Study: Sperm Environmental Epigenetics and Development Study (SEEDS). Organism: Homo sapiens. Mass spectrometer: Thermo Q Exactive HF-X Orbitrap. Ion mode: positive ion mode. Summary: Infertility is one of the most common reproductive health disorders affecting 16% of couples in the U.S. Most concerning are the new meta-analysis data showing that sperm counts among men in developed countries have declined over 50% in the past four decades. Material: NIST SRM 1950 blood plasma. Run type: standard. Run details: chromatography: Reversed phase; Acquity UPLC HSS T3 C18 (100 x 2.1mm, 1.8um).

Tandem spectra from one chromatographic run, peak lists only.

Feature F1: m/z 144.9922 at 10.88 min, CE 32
peak_list = {71.952: 2, 84.960: 100, 86.943: 2, 98.987: 8, 99.044: 7, 100.959: 4, 102.971: 11, 116.999: 5, 117.070: 2, 127.039: 3}

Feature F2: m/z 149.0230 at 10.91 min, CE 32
peak_list = {84.960: 100, 87.008: 9, 121.027: 12, 149.023: 40}

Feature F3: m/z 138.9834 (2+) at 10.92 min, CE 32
peak_list = {70.741: 100, 87.659: 98, 118.190: 96}

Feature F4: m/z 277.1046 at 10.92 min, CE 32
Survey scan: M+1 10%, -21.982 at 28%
peak_list = {72.937: 39, 84.960: 36, 190.875: 36, 191.881: 23, 206.867: 22, 208.883: 100, 218.870: 25, 235.171: 43, 236.879: 33, 262.938: 66}

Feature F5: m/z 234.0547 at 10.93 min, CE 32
peak_list = {55.935: 21, 72.937: 34, 84.960: 30, 90.948: 33, 142.979: 19, 145.049: 76, 174.052: 58, 202.048: 100, 206.014: 18, 220.028: 36}

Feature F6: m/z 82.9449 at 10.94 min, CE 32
peak_list = {55.055: 100, 56.050: 24, 82.945: 11}

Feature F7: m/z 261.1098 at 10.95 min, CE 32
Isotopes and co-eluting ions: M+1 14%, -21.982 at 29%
peak_list = {84.960: 3, 135.013: 3, 153.024: 3, 186.929: 2, 201.043: 3, 204.938: 2, 214.961: 3, 220.883: 1, 232.967: 2, 261.109: 100}

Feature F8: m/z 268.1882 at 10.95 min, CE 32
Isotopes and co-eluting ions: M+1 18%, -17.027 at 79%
peak_list = {80.948: 2, 84.960: 3, 113.953: 2, 222.900: 4, 236.106: 3, 236.162: 100, 236.217: 5, 240.909: 3, 268.186: 64}

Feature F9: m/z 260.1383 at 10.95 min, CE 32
peak_list = {167.917: 23, 168.925: 83, 183.913: 21, 185.928: 71, 186.936: 36, 203.938: 83, 213.960: 100, 227.977: 14, 231.970: 55, 260.138: 44}

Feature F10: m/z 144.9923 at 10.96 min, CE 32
peak_list = {56.965: 2, 84.960: 100, 86.943: 2, 98.986: 9, 99.044: 7, 100.959: 4, 102.970: 8, 116.998: 5, 117.070: 2, 127.040: 2}

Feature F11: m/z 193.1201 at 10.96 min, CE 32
peak_list = {72.937: 22, 84.960: 100, 90.948: 16, 116.962: 22, 132.957: 38, 133.017: 30, 146.967: 21, 160.952: 16, 161.012: 87, 179.023: 37}

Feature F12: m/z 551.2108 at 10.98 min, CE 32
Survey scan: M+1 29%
peak_list = {76.535: 2, 375.177: 100, 551.215: 4}
